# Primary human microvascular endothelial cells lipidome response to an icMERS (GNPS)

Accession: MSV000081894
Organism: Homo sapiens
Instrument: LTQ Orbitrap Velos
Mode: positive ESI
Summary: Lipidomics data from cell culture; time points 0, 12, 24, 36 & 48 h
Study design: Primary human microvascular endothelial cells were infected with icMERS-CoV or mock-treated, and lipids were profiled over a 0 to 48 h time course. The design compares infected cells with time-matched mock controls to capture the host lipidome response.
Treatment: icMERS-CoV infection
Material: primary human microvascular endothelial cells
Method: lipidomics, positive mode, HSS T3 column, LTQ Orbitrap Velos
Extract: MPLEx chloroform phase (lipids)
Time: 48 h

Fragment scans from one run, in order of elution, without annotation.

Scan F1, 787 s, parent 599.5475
140.135, 50
348.313, 57
460.483, 589
486.532, 105
487.485, 999

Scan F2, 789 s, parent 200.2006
70.957, 53
85.087, 106
102.138, 452
115.999, 46
124.147, 113
128.916, 41
137.174, 63
140.047, 134
154.168, 145
157.153, 97
158.202, 74
159.128, 92
165.181, 109
176.981, 59
183.226, 999

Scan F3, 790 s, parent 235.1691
95.085, 30
97.101, 44
109.101, 22
113.060, 15
123.044, 38
123.117, 22
133.101, 16
135.081, 30
137.060, 60
137.132, 16
147.081, 43
151.075, 174
151.148, 17
161.096, 66
165.091, 228
175.112, 38
179.107, 99
189.164, 24
193.122, 51
207.174, 46
217.159, 78
235.169, 999

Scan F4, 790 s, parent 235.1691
69.032, 140
109.147, 82
111.149, 161
113.097, 104
123.126, 153
125.124, 54
135.098, 91
137.105, 266
147.110, 72
149.121, 61
151.100, 695
161.108, 107
165.133, 840
167.114, 52
175.148, 126
177.220, 81
179.132, 553
189.175, 151
191.144, 57
193.179, 327
207.202, 252
217.166, 999

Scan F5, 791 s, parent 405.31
169.134, 230
170.141, 864
291.194, 87
303.182, 853
321.192, 61
375.252, 478
405.308, 999

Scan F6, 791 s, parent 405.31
169.137, 130
170.132, 366
303.165, 999
375.219, 864
387.297, 83

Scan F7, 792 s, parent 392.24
290.182, 107
306.181, 175
307.184, 584
308.194, 999
309.171, 42
374.244, 443

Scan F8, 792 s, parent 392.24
289.150, 42
290.162, 109
306.247, 67
307.180, 187
308.199, 488
309.141, 73
374.259, 999
375.234, 45

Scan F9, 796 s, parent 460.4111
140.097, 145
227.197, 417
228.228, 50
321.280, 318
347.314, 90
348.280, 999
349.298, 79
397.215, 67
403.268, 40
404.195, 85
407.276, 42
415.332, 45
425.247, 66
442.317, 356
443.317, 821
451.216, 62
451.863, 42

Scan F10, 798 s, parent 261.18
107.062, 49
135.136, 138
149.086, 208
163.155, 105
177.093, 348
187.189, 105
191.094, 999
201.187, 68
203.243, 125
205.154, 208
215.181, 101
217.089, 63
219.233, 81
233.094, 71
243.262, 848

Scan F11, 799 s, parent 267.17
99.003, 75
155.003, 216
211.074, 999
249.210, 111

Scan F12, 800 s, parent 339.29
151.187, 83
217.148, 197
269.156, 63
275.292, 46
283.143, 321
293.287, 70
303.298, 152
321.289, 999

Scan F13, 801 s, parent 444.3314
121.065, 334
133.086, 528
147.080, 66
165.091, 506
177.112, 102
209.117, 231
227.128, 59
233.190, 168
271.154, 60
277.216, 333
315.180, 999
427.305, 95

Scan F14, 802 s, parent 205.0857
109.108, 148
123.127, 65
135.136, 693
149.059, 999
163.186, 312
187.183, 194

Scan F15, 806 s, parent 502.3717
373.214, 188
484.542, 74
485.412, 999
493.953, 130

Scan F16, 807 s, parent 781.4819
221.074, 52
390.220, 506
405.462, 59
407.715, 58
593.436, 41
665.615, 68
676.367, 45
679.529, 51
683.630, 64
688.569, 62
694.752, 51
718.522, 80
723.608, 56
735.525, 41
736.549, 71
745.575, 72
751.638, 68
763.510, 629
764.599, 999
772.663, 89

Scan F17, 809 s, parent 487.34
121.064, 45
133.086, 165
165.091, 124
177.112, 50
209.117, 86
277.216, 107
315.180, 999
427.305, 368

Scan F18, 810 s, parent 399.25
98.984, 176
101.096, 178
125.000, 81
143.010, 310
199.073, 999
243.099, 41
296.295, 377
299.162, 131

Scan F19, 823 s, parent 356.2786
227.162, 999
268.301, 87
320.300, 80
338.326, 169
339.268, 607

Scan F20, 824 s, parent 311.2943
81.106, 81
83.091, 82
95.086, 212
109.095, 455
111.069, 115
123.099, 352
127.088, 157
137.129, 251
149.137, 120
151.141, 999
163.169, 70
165.155, 415
169.119, 81
177.175, 131
191.182, 254
233.210, 244
249.300, 105
251.150, 98
255.154, 202
265.162, 102
275.265, 893
293.247, 929

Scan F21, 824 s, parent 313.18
135.081, 113
149.060, 83
163.075, 69
163.112, 314
191.107, 999
284.295, 135
285.298, 51

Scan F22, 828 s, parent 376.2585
209.236, 59
259.291, 63
260.323, 44
274.202, 191
275.248, 123
291.200, 214
292.220, 300
293.211, 414
302.218, 234
317.247, 82
318.234, 152
319.291, 63
320.292, 74
330.189, 63
334.211, 48
358.314, 999
359.236, 261

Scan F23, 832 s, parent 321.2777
109.134, 68
123.119, 87
137.090, 60
149.094, 78
151.175, 84
163.176, 65
179.163, 57
181.187, 54
193.168, 57
209.151, 137
219.179, 61
233.186, 85
235.192, 57
237.224, 81
247.104, 61
263.154, 77
265.160, 107
275.221, 84
285.293, 148
303.262, 999
304.212, 55
321.279, 79

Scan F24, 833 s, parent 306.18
121.045, 45
123.028, 173
126.961, 55
139.155, 64
151.177, 47
165.204, 92
166.180, 118
180.146, 133
183.140, 305
184.117, 315
194.195, 82
222.163, 557
223.073, 999
246.284, 40
250.172, 135
278.276, 66
287.220, 105
288.186, 707
289.184, 70

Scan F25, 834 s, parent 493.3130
169.147, 57
185.166, 66
209.082, 62
375.093, 163
379.285, 99
380.280, 398
381.347, 149
392.300, 117
405.349, 74
406.278, 88
415.270, 70
419.375, 68
433.179, 189
435.332, 96
437.327, 65
447.348, 66
448.272, 69
457.266, 91
474.374, 121
475.340, 999
476.400, 357
484.700, 86

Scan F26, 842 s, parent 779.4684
255.199, 117
519.752, 161
591.424, 104
594.447, 108
640.501, 104
649.257, 123
677.523, 108
679.232, 999
680.044, 366
685.758, 101
703.486, 109
716.166, 238
719.621, 493
721.467, 132
733.627, 128
735.579, 128
743.319, 120
748.213, 133
749.189, 277
761.560, 534
762.651, 580
770.646, 737

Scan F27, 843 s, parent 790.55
227.222, 345
605.639, 619
772.663, 51
773.646, 999

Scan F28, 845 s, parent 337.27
109.068, 53
123.074, 60
149.183, 49
151.119, 72
177.137, 78
179.140, 43
191.214, 95
193.199, 45
209.155, 90
251.207, 49
263.218, 62
277.128, 59
279.205, 50
281.130, 127
283.192, 47
291.307, 41
301.279, 221
319.255, 999
320.272, 234

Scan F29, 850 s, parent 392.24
306.181, 184
307.184, 598
308.187, 597
364.249, 27
374.243, 24
392.245, 999

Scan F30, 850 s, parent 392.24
306.221, 303
307.210, 999
308.181, 774
309.167, 107
363.280, 49
364.252, 42
374.251, 226

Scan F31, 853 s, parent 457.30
149.113, 51
251.162, 64
297.230, 52
309.354, 51
313.153, 78
323.379, 43
325.365, 63
327.204, 53
341.323, 73
355.221, 71
383.278, 90
394.418, 43
397.355, 95
399.279, 999
401.234, 155
411.292, 53
412.447, 70
421.259, 72
422.401, 52
425.390, 57
439.420, 576
440.346, 201

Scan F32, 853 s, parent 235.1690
95.085, 91
97.101, 45
109.101, 52
123.044, 96
123.080, 36
123.117, 44
133.065, 47
135.081, 97
137.060, 118
137.133, 42
147.080, 123
149.060, 39
151.075, 363
161.096, 123
165.091, 468
175.112, 77
179.107, 162
189.164, 38
193.122, 72
207.174, 57
217.159, 116
235.169, 999

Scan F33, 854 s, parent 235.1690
69.073, 71
83.110, 125
97.127, 283
109.125, 75
111.084, 127
113.042, 94
123.079, 136
135.112, 83
137.183, 139
147.147, 71
149.098, 49
151.085, 594
161.120, 154
165.083, 736
167.181, 60
175.076, 99
177.213, 62
179.143, 431
189.185, 120
193.224, 195
207.152, 147
217.176, 999

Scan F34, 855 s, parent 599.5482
140.091, 45
348.323, 44
460.386, 607
487.435, 999
488.425, 69
581.379, 48
582.333, 97

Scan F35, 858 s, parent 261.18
107.119, 58
135.177, 126
139.143, 70
149.084, 280
151.168, 73
163.186, 164
165.159, 52
175.193, 49
177.126, 578
187.101, 75
189.229, 95
191.133, 685
201.222, 102
203.197, 112
205.078, 254
215.265, 70
217.177, 105
219.170, 83
233.183, 87
243.191, 999

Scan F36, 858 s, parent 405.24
169.134, 135
170.141, 609
291.194, 101
303.182, 999
321.192, 77
375.252, 565

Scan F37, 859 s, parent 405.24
169.185, 62
170.164, 210
303.227, 999
375.309, 794
387.345, 75

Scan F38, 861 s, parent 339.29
151.169, 81
217.120, 155
283.126, 269
285.247, 42
293.360, 74
303.287, 111
321.306, 999

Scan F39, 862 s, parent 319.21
135.090, 65
137.106, 384
149.098, 174
151.151, 93
161.192, 51
165.088, 98
179.109, 201
191.169, 54
197.110, 805
207.019, 173
217.146, 108
235.139, 45
261.206, 80
263.094, 776
273.208, 73
301.228, 999

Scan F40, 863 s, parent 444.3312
121.065, 316
133.086, 519
147.080, 70
165.091, 503
177.112, 109
209.117, 229
227.128, 70
233.190, 163
271.153, 60
277.216, 290
315.180, 999
427.305, 112

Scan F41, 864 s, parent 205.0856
135.095, 490
145.170, 44
149.060, 999
163.167, 165
177.230, 128
187.108, 147

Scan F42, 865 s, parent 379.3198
95.085, 219
97.101, 137
109.101, 659
111.117, 151
121.101, 178
123.117, 459
125.096, 145
135.117, 160
137.096, 200
137.132, 157
149.060, 318
149.132, 252
151.148, 300
155.107, 178
163.112, 258
163.148, 178
191.179, 144
257.154, 434
319.300, 131
343.300, 177
361.310, 488
379.315, 999

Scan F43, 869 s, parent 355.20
138.181, 99
149.196, 94
155.201, 71
183.205, 102
197.166, 160
219.171, 85
231.084, 197
233.171, 83
242.152, 58
263.329, 69
267.105, 107
281.105, 281
287.076, 884
295.218, 176
297.315, 86
299.113, 959
309.274, 172
313.304, 83
319.213, 231
327.138, 81
337.260, 999
338.253, 148

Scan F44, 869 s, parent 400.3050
121.065, 305
133.086, 224
165.091, 406
177.112, 72
183.101, 46
209.117, 155
233.189, 48
271.154, 999
277.216, 78

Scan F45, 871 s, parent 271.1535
93.070, 81
121.065, 999
133.086, 132
147.080, 67
165.091, 335

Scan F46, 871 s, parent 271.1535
89.114, 308
121.071, 106
133.080, 293
165.118, 999
177.105, 340
183.088, 147
209.126, 470
227.138, 96
253.197, 154

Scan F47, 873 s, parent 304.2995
91.054, 143
212.237, 240
286.216, 38
304.300, 999

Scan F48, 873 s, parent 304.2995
91.071, 41
149.052, 67
169.209, 45
181.153, 54
183.199, 60
206.222, 62
212.219, 340
220.195, 64
244.259, 151
246.178, 69
248.217, 195
258.112, 54
260.275, 57
269.318, 50
286.217, 999
287.162, 352

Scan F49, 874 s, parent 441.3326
291.292, 57
309.319, 43
315.168, 999
334.688, 136
335.292, 43
381.273, 80
385.338, 42
391.783, 45
423.237, 227
424.309, 71
432.904, 60

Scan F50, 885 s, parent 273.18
135.079, 95
147.111, 238
149.098, 99
151.150, 50
163.115, 83
167.135, 175
177.191, 86
189.140, 157
191.173, 52
199.236, 43
203.207, 129
215.158, 79
217.118, 242
227.206, 41
229.226, 50
231.181, 67
245.198, 185
255.194, 999
256.146, 49

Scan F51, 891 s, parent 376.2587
209.161, 49
259.168, 110
260.210, 75
274.144, 285
275.260, 149
291.193, 392
292.225, 251
293.165, 417
302.289, 214
316.242, 44
317.261, 101
318.214, 127
319.206, 61
320.251, 59
330.295, 55
331.199, 60
332.328, 49
357.342, 131
358.298, 999
359.207, 141

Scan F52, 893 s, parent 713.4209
159.019, 62
216.120, 999
298.172, 514
416.267, 114
499.316, 886
538.370, 56
581.415, 518

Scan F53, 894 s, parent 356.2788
216.133, 51
227.142, 720
228.100, 996
250.245, 182
284.252, 59
301.114, 62
339.354, 279
340.240, 999

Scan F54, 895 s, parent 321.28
109.117, 86
123.074, 103
137.103, 64
149.077, 114
151.086, 112
165.153, 65
177.193, 55
179.164, 59
181.166, 69
207.157, 61
209.118, 153
219.162, 61
223.158, 65
233.165, 86
237.182, 92
251.233, 69
261.166, 59
263.233, 116
265.147, 255
275.258, 55
285.222, 131
303.230, 999

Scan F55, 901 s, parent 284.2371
123.118, 93
152.188, 84
224.163, 52
226.260, 72
239.269, 64
242.259, 64
248.220, 318
253.253, 67
256.290, 631
266.251, 999
267.206, 123

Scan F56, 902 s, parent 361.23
123.145, 97
149.061, 120
191.059, 102
203.137, 67
221.217, 90
235.259, 66
239.233, 102
261.215, 128
263.279, 64
277.272, 62
291.280, 85
301.324, 57
303.313, 158
305.221, 180
314.357, 58
315.254, 166
317.232, 54
319.293, 62
325.223, 182
333.270, 86
343.253, 999
344.264, 90

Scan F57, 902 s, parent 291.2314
95.085, 56
109.101, 108
121.101, 42
123.117, 59
135.080, 105
147.117, 57
149.060, 54
149.132, 37
151.075, 38
165.091, 46
179.106, 51
203.143, 46
207.137, 92
221.154, 39
245.191, 37
245.227, 79
247.206, 45
255.210, 59
273.185, 97
273.221, 258
273.257, 37
291.231, 999

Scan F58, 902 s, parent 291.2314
147.151, 55
149.124, 55
151.122, 173
163.214, 43
179.187, 40
203.231, 40
207.108, 50
235.260, 81
245.249, 121
255.295, 114
273.203, 999

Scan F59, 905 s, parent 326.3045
284.295, 144
298.311, 683
326.305, 999

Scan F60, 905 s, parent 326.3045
183.136, 378
268.295, 47
270.222, 93
284.328, 204
290.363, 44
291.350, 76
298.361, 999
308.305, 571
309.270, 406

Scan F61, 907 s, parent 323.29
123.099, 142
151.129, 47
163.127, 43
177.139, 51
191.239, 47
221.124, 44
239.133, 42
249.106, 43
263.182, 42
265.245, 67
267.149, 105
277.240, 58
287.224, 172
305.293, 999

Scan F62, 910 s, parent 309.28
109.101, 146
123.139, 100
135.057, 52
137.094, 56
149.172, 94
151.130, 101
163.200, 51
165.182, 90
225.278, 53
233.219, 50
235.161, 48
249.234, 59
251.253, 277
253.198, 92
263.224, 55
267.282, 57
273.264, 191
277.164, 71
291.276, 999

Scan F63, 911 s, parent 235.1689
95.085, 29
97.101, 40
109.101, 24
113.060, 18
123.044, 39
123.117, 27
135.081, 42
137.060, 62
137.133, 17
147.080, 41
151.075, 152
151.148, 18
161.096, 69
165.091, 192
175.112, 49
179.107, 141
189.128, 19
189.164, 24
193.122, 50
207.174, 39
217.159, 76
235.169, 999
